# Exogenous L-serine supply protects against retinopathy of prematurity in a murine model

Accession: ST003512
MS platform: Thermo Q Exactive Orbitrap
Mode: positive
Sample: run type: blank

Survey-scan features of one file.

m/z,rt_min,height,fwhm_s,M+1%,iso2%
213.0726,15.26,6.3e3,10,-,-
78.3582,15.26,6.3e3,44,-,-
100.0395,15.26,5.7e3,10,-,-
175.1436,15.26,5.5e3,25,-,-
73.0766,15.28,8.2e3,95,-,-
74.0854,15.31,8.2e3,40,-,-
83.0496,15.31,7.4e3,134,-,-
226.0909,15.33,7.6e3,154,-,-
100.0508,15.33,6.3e3,12,-,-
359.0244,15.35,8.6e3,112,-,-
145.0131,15.40,3.0e4,12,-,-
142.0860,15.40,6.1e3,21,-,-
300.8840,15.40,5.8e3,26,-,-
212.1637,15.40,5.8e3,65,-,-
523.9967,15.42,9.6e3,21,-,-
285.0068,15.42,7.0e3,150,-,-
474.8923,15.42,6.7e3,47,-,-
78.9847,15.42,5.7e3,22,-,-
251.0312,15.44,9.2e3,80,-,-
210.1957,15.44,6.2e3,11,-,-
161.0236,15.47,6.8e3,8,-,-
353.9350,15.47,6.2e3,19,-,-
177.0572,15.47,6.0e3,15,-,-
399.3457,15.47,5.5e3,18,-,-
144.9498,15.49,2.9e4,13,-,-
105.9535,15.51,4.2e4,6,-,-
144.9508,15.51,2.6e4,22,-,-
146.9483,15.51,1.2e4,24,-,-
294.9715,15.51,1.0e4,134,-,-
357.1459,15.51,7.6e3,164,-,-
72.0449,15.51,6.9e3,126,-,-
224.9874,15.51,5.7e3,19,-,-
322.8465,15.54,6.3e3,24,-,-
153.0905,15.56,6.8e3,96,-,-
184.0598,15.58,7.1e3,15,-,-
73.0653,15.61,9.2e3,35,-,-
225.0412,15.61,5.8e3,14,-,-
286.0546,15.63,1.7e4,8,-,-
166.0494,15.63,7.6e3,15,-,-
367.1334,15.65,4.3e4,7,-,-
194.0441,15.65,2.3e4,8,-,-
276.0704,15.65,2.1e4,8,-,-
212.0545,15.65,1.7e4,8,-,-
258.0599,15.65,1.3e4,8,-,-
388.0215,15.65,1.2e4,8,-,-
401.0491,15.65,9.0e3,6,-,-
382.0133,15.65,8.4e3,8,-,-
422.0346,15.65,8.3e3,7,-,-
332.9515,15.65,7.0e3,79,-,-
120.0655,15.65,6.2e3,15,-,-
113.0540,15.65,5.6e3,47,-,-
145.0134,15.70,2.8e4,29,-,-
74.1085,15.70,9.1e3,26,-,-
331.0628,15.70,6.4e3,92,-,-
134.1173,15.72,5.6e3,12,-,-
118.1226,15.75,8.4e3,65,-,-
828.0862,15.75,6.8e3,12,-,-
164.9949,15.77,7.8e3,57,-,-
160.9010,15.77,5.9e3,10,-,-
279.2308,15.77,5.5e3,46,-,-
710.0752,15.79,9.6e3,32,-,-
212.0941,15.79,8.2e3,197,-,-
225.1954,15.79,6.1e3,34,-,-
275.9269,15.81,1.4e4,113,-,-
274.9307,15.81,1.2e4,164,-,-
286.0408,15.84,9.9e3,183,-,-
314.2678,15.84,6.9e3,23,-,-
300.8907,15.84,6.5e3,17,-,-
114.1117,15.84,5.7e3,59,-,-
231.0463,15.86,1.4e4,148,-,-
105.1024,15.86,1.1e4,123,-,-
208.9901,15.86,1.0e4,91,-,-
183.1010,15.86,6.5e3,15,-,-
316.9776,15.88,2.4e4,163,-,-
235.1685,15.88,7.3e3,81,-,-
474.8921,15.88,6.4e3,48,-,-
196.9537,15.91,7.8e3,179,-,-
130.9326,15.91,6.0e3,46,-,-
164.0664,15.91,6.0e3,46,-,-
190.0502,15.93,2.3e4,185,-,-
299.9633,15.95,8.5e3,143,-,-
318.9376,15.95,7.2e3,106,-,-
129.0544,15.95,5.8e3,28,-,-
150.0263,15.95,5.7e3,37,-,-
259.1895,15.95,5.5e3,56,-,-
248.1112,15.97,1.0e4,54,-,-
323.0004,15.97,9.7e3,192,-,-
111.1169,15.97,6.7e3,102,-,-
710.2194,15.97,6.6e3,25,-,-
259.1222,15.97,6.0e3,40,-,-
227.1131,15.97,5.8e3,63,-,-
750.5612,15.97,5.7e3,14,-,-
160.9009,15.97,5.5e3,15,-,-
144.9272,16.00,3.1e4,164,-,-
254.9743,16.00,2.1e4,182,-,-
242.9719,16.00,1.9e4,152,-,-
391.9594,16.00,1.1e4,154,-,-
252.1253,16.00,9.6e3,12,-,-
136.9495,16.00,8.2e3,143,-,-
200.0731,16.00,6.3e3,30,-,-
356.8790,16.00,5.7e3,11,-,-
224.0478,16.02,5.7e3,28,-,-
99.0807,16.02,5.7e3,110,-,-
221.8652,16.02,5.6e3,101,-,-
88.4584,16.02,5.6e3,15,-,-
213.0726,16.04,7.0e3,48,-,-
250.0854,16.04,7.0e3,66,-,-
78.3580,16.04,6.4e3,10,-,-
230.0491,16.07,1.9e4,152,-,-
349.0734,16.09,4.4e4,188,-,-
235.0600,16.09,4.0e4,188,-,-
240.9972,16.09,1.6e4,148,-,-
202.9208,16.09,1.1e4,127,-,-
94.0654,16.09,7.0e3,148,-,-
69.8931,16.09,5.8e3,85,-,-
142.0860,16.09,5.7e3,54,-,-
120.0655,16.09,5.6e3,10,-,-
188.1751,16.11,9.6e3,96,-,-
274.2729,16.11,5.9e3,37,-,-
200.0577,16.14,6.3e3,26,-,-
78.9562,16.16,1.1e4,178,-,-
147.0548,16.16,6.1e3,75,-,-
117.1022,16.18,2.2e4,221,-,-
282.0509,16.18,9.0e3,68,-,-
286.1127,16.18,7.1e3,19,-,-
134.1173,16.18,6.8e3,71,-,-
109.0761,16.18,6.1e3,63,-,-
218.9357,16.20,1.8e4,117,-,-
352.9078,16.20,8.2e3,142,-,-
184.1802,16.20,6.5e3,37,-,-
148.0963,16.20,6.0e3,84,-,-
230.0529,16.23,3.0e4,171,-,-
242.1045,16.23,6.8e3,36,-,-
112.0951,16.23,6.6e3,38,-,-
307.0265,16.25,3.6e4,171,-,-
137.9835,16.25,1.3e4,168,-,-
159.1123,16.25,7.8e3,127,-,-
81.0703,16.25,7.5e3,90,-,-
240.9174,16.25,6.4e3,48,-,-
192.1588,16.25,6.1e3,132,-,-
239.9965,16.25,5.8e3,12,-,-
152.1065,16.25,5.7e3,25,-,-
89.1077,16.27,3.1e4,192,-,-
145.0135,16.27,3.1e4,26,-,-
253.9450,16.27,1.4e4,143,-,-
241.0307,16.27,1.1e4,136,-,-
279.0107,16.27,1.1e4,69,-,-
274.8929,16.27,9.9e3,110,-,-
138.0910,16.27,8.4e3,187,-,-
171.9588,16.27,7.3e3,45,-,-
231.0651,16.27,7.1e3,83,-,-
279.2309,16.27,5.7e3,93,-,-
277.0884,16.30,2.8e4,183,-,-
126.1276,16.30,2.3e4,186,-,-
277.9814,16.30,1.0e4,132,-,-
314.2679,16.30,7.2e3,8,-,-
379.2370,16.30,6.6e3,14,-,-
164.1357,16.30,6.5e3,18,-,-
145.0968,16.30,5.8e3,33,-,-
259.1220,16.30,5.5e3,15,-,-
152.0913,16.32,9.7e3,98,-,-
130.9326,16.32,5.5e3,18,-,-
143.1540,16.36,1.1e4,178,-,-
145.0139,16.39,3.0e4,7,-,-
144.9506,16.39,2.9e4,5,-,-
245.0233,16.39,2.8e4,189,-,-
297.0212,16.39,2.8e4,178,-,-
96.9576,16.39,2.6e4,134,-,-
112.0870,16.39,1.7e4,33,-,-
146.9482,16.39,1.3e4,19,-,-
172.0419,16.39,1.0e4,628,-,-
240.0039,16.39,9.3e3,156,-,-
73.0765,16.39,6.7e3,41,-,-
240.0001,16.41,2.3e4,172,-,-
75.0761,16.41,2.3e4,23,-,-
278.9022,16.41,1.9e4,135,-,-
203.0519,16.41,1.2e4,92,-,-
285.1466,16.41,9.7e3,95,-,-
279.1006,16.41,7.1e3,96,-,-
182.1646,16.41,6.6e3,59,-,-
131.1006,16.41,6.0e3,14,-,-
311.2611,16.41,5.6e3,5,-,-
282.0468,16.43,1.4e4,163,-,-
283.0441,16.43,1.0e4,74,-,-
156.1491,16.43,9.6e3,83,-,-
120.0948,16.43,9.0e3,27,-,-
288.2747,16.43,8.3e3,52,-,-
161.0236,16.43,5.9e3,51,-,-
299.2571,16.43,5.6e3,19,-,-
226.1293,16.46,7.8e3,186,-,-
172.1690,16.46,6.5e3,103,-,-
264.9536,16.46,6.3e3,48,-,-
280.2625,16.46,5.5e3,15,-,-
144.9497,16.48,2.9e4,23,-,-
74.0852,16.48,9.2e3,39,-,-
96.0115,16.48,9.0e3,214,-,-
150.0262,16.48,7.0e3,53,-,-
300.8841,16.48,6.9e3,48,-,-
78.9847,16.48,6.7e3,74,-,-
175.1184,16.50,4.2e4,194,-,-
225.0974,16.50,1.6e4,468,-,-
146.1648,16.50,9.5e3,189,-,-
200.0730,16.50,5.9e3,57,-,-
88.4583,16.50,5.5e3,30,-,-
153.0905,16.52,6.0e3,20,-,-
328.8328,16.52,5.6e3,6,-,-
210.0964,16.55,1.0e4,49,-,-
322.8464,16.55,7.0e3,53,-,-
204.0430,16.55,6.7e3,111,-,-
191.1100,16.55,6.0e3,79,-,-
184.0727,16.57,2.1e4,34,-,-
120.0654,16.57,8.0e3,63,-,-
159.0467,16.57,7.0e3,35,-,-
210.1957,16.59,7.6e3,70,-,-
420.3177,16.59,7.6e3,22,-,-
114.1107,16.59,6.5e3,38,-,-
83.0860,16.59,5.9e3,33,-,-
206.1016,16.59,5.7e3,20,-,-
204.0859,16.62,7.8e3,19,-,-
285.9629,16.64,1.5e4,22,-,-
110.0601,16.64,8.1e3,42,-,-
195.0870,16.64,7.8e3,27,-,-
200.1273,16.64,6.8e3,49,-,-
382.3151,16.64,6.7e3,71,-,-
224.9873,16.64,6.6e3,45,-,-
129.0544,16.64,6.3e3,33,-,-
107.0856,16.64,6.1e3,51,-,-
265.0025,16.64,5.7e3,19,-,-
360.9049,16.66,3.7e4,31,-,-
502.7858,16.66,3.5e4,16,-,-
754.7548,16.66,2.3e4,8,-,-
776.7370,16.66,1.5e4,15,-,-
535.7766,16.66,1.4e4,15,-,-
359.9451,16.66,1.3e4,19,-,-
264.8914,16.66,1.2e4,24,-,-
759.7098,16.66,1.2e4,8,-,-
437.9227,16.66,1.1e4,28,-,-
781.6933,16.66,1.1e4,15,-,-
296.0446,16.66,8.2e3,89,-,-
222.0240,16.66,7.3e3,25,-,-
182.0806,16.66,6.1e3,26,-,-
124.1119,16.66,6.0e3,26,-,-
186.0754,16.66,5.7e3,11,-,-
279.9137,16.68,3.9e4,27,-,-
258.9288,16.68,1.2e4,16,-,-
138.0546,16.68,9.2e3,206,-,-
244.1898,16.68,8.9e3,431,-,-
356.8382,16.68,7.7e3,17,-,-
84.6753,16.68,7.0e3,93,-,-
112.0394,16.68,6.8e3,180,-,-
113.0346,16.68,6.4e3,22,-,-
524.7678,16.70,4.4e4,22,-,-
184.0598,16.70,8.9e3,165,-,-
540.7423,16.70,8.0e3,17,-,-
144.1016,16.70,7.3e3,12,-,-
109.0761,16.70,6.2e3,50,-,-
191.9983,16.70,5.5e3,11,-,-
145.0130,16.73,3.0e4,30,-,-
341.8604,16.73,2.3e4,37,-,-
217.1539,16.73,2.2e4,45,-,-
190.1260,16.73,9.6e3,66,-,-
131.1176,16.73,8.6e3,165,-,-
113.0539,16.73,7.6e3,59,-,-
364.9006,16.73,7.1e3,23,-,-
212.1637,16.73,7.0e3,37,-,-
132.0473,16.73,7.0e3,115,-,-
540.7322,16.73,5.8e3,7,-,-
171.1123,16.73,5.6e3,17,-,-
354.1386,16.73,5.6e3,20,-,-
148.0599,16.75,3.3e4,41,-,-
160.1439,16.75,8.5e3,28,-,-
258.1092,16.75,7.9e3,27,-,-
252.9962,16.75,7.0e3,200,-,-
276.1067,16.75,6.5e3,104,-,-
303.1176,16.75,6.3e3,39,-,-
177.0572,16.75,6.1e3,30,-,-
187.1435,16.75,6.1e3,83,-,-
259.1894,16.75,5.9e3,9,-,-
165.0592,16.75,5.7e3,37,-,-
125.0959,16.75,5.6e3,15,-,-
319.8786,16.77,4.2e4,31,-,-
337.8890,16.77,1.3e4,17,-,-
382.8870,16.77,8.5e3,20,-,-
442.8779,16.77,6.9e3,30,-,-
274.2730,16.77,6.2e3,42,-,-
299.2570,16.77,5.7e3,42,-,-
307.9449,16.79,2.0e4,31,-,-
546.7495,16.79,1.9e4,28,-,-
362.8462,16.79,1.9e4,39,-,-
325.8954,16.79,1.1e4,35,-,-
185.1166,16.79,7.6e3,263,-,-
347.1436,16.79,7.1e3,37,-,-
292.1199,16.79,7.1e3,38,-,-
399.3457,16.79,5.9e3,41,-,-
243.2058,16.79,5.6e3,37,-,-
568.7317,16.79,5.6e3,20,-,-
112.0757,16.82,7.1e3,56,-,-
144.0652,16.82,6.5e3,15,-,-
173.1279,16.84,5.8e3,12,-,-
183.1008,16.84,5.6e3,23,-,-
286.1127,16.86,1.1e4,33,-,-
78.3580,16.86,6.4e3,78,-,-
306.8509,16.88,4.1e4,60,-,-
372.1493,16.88,1.6e4,46,-,-
130.0496,16.88,1.5e4,50,-,-
363.8422,16.88,7.2e3,25,-,-
222.0240,16.88,7.0e3,32,-,-
140.0815,16.88,6.3e3,41,-,-
304.1232,16.91,2.1e4,37,-,-
322.8249,16.91,1.9e4,46,-,-
199.9846,16.91,1.2e4,166,-,-
156.9612,16.91,9.9e3,49,-,-
147.0760,16.91,6.8e3,33,-,-
244.0919,16.91,5.8e3,30,-,-
111.1169,16.93,5.9e3,37,-,-
198.9873,16.95,1.8e4,428,-,-
148.0963,16.95,6.1e3,23,-,-
384.8284,16.95,5.7e3,12,-,-
124.1119,16.95,5.5e3,10,-,-
203.1383,16.98,7.5e3,110,-,-
107.0856,16.98,6.8e3,8,-,-
97.0399,17.00,8.7e3,504,-,-
200.0077,17.00,5.8e3,45,-,-
174.1595,17.02,1.6e4,77,-,-
146.9482,17.02,1.2e4,31,-,-
225.0413,17.02,7.7e3,96,-,-
316.2836,17.02,6.9e3,258,-,-
179.9772,17.02,6.0e3,53,-,-
145.0137,17.04,3.0e4,23,-,-
225.0936,17.04,1.1e4,204,-,-
227.1131,17.04,5.7e3,102,-,-
319.8873,17.07,1.6e4,15,-,-
169.1330,17.07,5.9e3,8,-,-
147.0549,17.07,5.7e3,12,-,-
336.9139,17.09,3.1e4,17,-,-
363.8511,17.11,6.4e3,8,-,-
142.0859,17.11,6.0e3,71,-,-
341.8692,17.14,1.4e4,15,-,-
98.0603,17.14,7.4e3,83,-,-
258.9747,17.14,5.6e3,49,-,-
99.0919,17.16,8.8e3,118,-,-
144.9502,17.18,3.0e4,30,-,-
146.9474,17.18,1.4e4,39,-,-
122.0079,17.18,7.0e3,206,-,-
218.1492,17.18,6.2e3,15,-,-
136.0754,17.18,5.9e3,25,-,-
167.0365,17.21,6.5e3,14,-,-
164.0664,17.21,5.7e3,23,-,-
82.0656,17.21,5.6e3,14,-,-
382.3150,17.23,9.4e3,29,-,-
328.8329,17.23,8.7e3,66,-,-
75.0558,17.23,6.5e3,23,-,-
226.1292,17.23,6.1e3,23,-,-
212.0941,17.25,9.2e3,298,-,-
274.2729,17.25,6.9e3,102,-,-
145.0127,17.27,2.7e4,18,-,-
156.1014,17.27,6.9e3,33,-,-
243.2059,17.30,5.9e3,23,-,-
331.0629,17.32,6.1e3,40,-,-
84.6766,17.34,7.2e3,21,-,-
248.1111,17.34,5.8e3,17,-,-
144.9509,17.37,2.4e4,7,-,-
169.1331,17.37,7.3e3,12,-,-
113.0539,17.37,6.7e3,33,-,-
123.0803,17.37,6.3e3,29,-,-
124.1119,17.37,6.2e3,14,-,-
145.0135,17.39,2.8e4,10,-,-
111.0805,17.39,6.7e3,94,-,-
198.9703,17.39,6.4e3,14,-,-
212.1637,17.39,5.9e3,66,-,-
147.1123,17.41,9.9e3,278,-,-
96.0114,17.41,8.7e3,117,-,-
420.3177,17.41,7.3e3,174,-,-
88.4587,17.41,6.4e3,55,-,-
218.1492,17.41,5.9e3,16,-,-
433.3300,17.44,7.7e3,78,-,-
158.1647,17.48,7.2e3,56,-,-
153.0906,17.48,5.8e3,22,-,-
187.1435,17.48,5.5e3,25,-,-
73.0765,17.53,8.4e3,65,-,-
242.1045,17.53,6.3e3,12,-,-
154.1334,17.53,6.0e3,62,-,-
240.9895,17.55,7.8e3,230,-,-
225.1952,17.55,6.5e3,70,-,-
399.3455,17.55,5.8e3,55,-,-
198.1845,17.57,5.6e3,22,-,-
221.8667,17.60,5.6e3,59,-,-
78.3580,17.62,6.6e3,32,-,-
112.0951,17.62,6.4e3,74,-,-
294.8760,17.62,6.2e3,51,-,-
184.1802,17.62,6.1e3,47,-,-
152.1065,17.62,5.6e3,14,-,-
144.9500,17.64,2.8e4,7,-,-
259.1895,17.64,6.0e3,40,-,-
110.0601,17.71,6.4e3,45,-,-
74.1083,17.73,1.1e4,40,-,-
246.1552,17.73,9.6e3,143,-,-
135.1013,17.73,5.9e3,37,-,-
156.1491,17.76,8.1e3,335,-,-
156.1014,17.76,6.5e3,43,-,-
